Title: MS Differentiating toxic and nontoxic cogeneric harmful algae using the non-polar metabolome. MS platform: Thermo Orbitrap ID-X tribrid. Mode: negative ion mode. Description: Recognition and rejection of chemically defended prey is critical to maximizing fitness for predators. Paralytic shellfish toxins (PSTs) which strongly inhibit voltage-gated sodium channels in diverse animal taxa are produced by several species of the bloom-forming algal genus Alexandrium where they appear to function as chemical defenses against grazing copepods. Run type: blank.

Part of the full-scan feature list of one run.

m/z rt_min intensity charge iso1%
425.107 1.55 4.8e4 - -
705.584 1.56 9.0e4 - -
703.587 1.56 7.8e4 - -
447.144 1.56 6.5e4 - -
413.270 1.56 6.1e4 - -
629.023 1.56 5.8e4 - -
713.616 1.56 5.7e4 - -
373.045 1.56 5.6e4 - -
441.127 1.56 5.5e4 - -
182.988 1.56 5.4e4 - -
707.582 1.56 5.1e4 - -
195.855 1.56 5.0e4 - -
645.326 1.56 4.9e4 - -
711.618 1.56 4.2e4 - -
623.344 1.56 1.0e5 1 37
618.960 1.56 4.6e4 - -
401.881 1.56 4.2e4 - -
679.057 1.56 4.1e4 - -
677.042 1.56 4.0e4 - -
506.334 1.56 4.0e4 - -
218.989 1.57 7.3e4 - -
419.051 1.57 7.1e4 - -
669.676 1.57 6.3e4 - -
659.647 1.57 5.3e4 - -
543.047 1.57 4.8e4 - -
380.159 1.57 4.5e4 - -
829.591 1.57 4.4e4 - -
631.020 1.57 4.3e4 - -
481.030 1.57 4.1e4 - -
367.019 1.57 4.0e4 - -
673.671 1.58 7.5e4 - -
368.999 1.58 4.9e4 - -
671.674 1.59 1.0e5 - -
661.645 1.59 7.6e4 - -
715.613 1.59 5.0e4 - -
193.927 1.59 4.8e4 - -
447.007 1.60 4.9e4 - -
356.998 1.60 4.9e4 - -
384.226 1.60 4.3e4 - -
561.036 1.60 4.0e4 - -
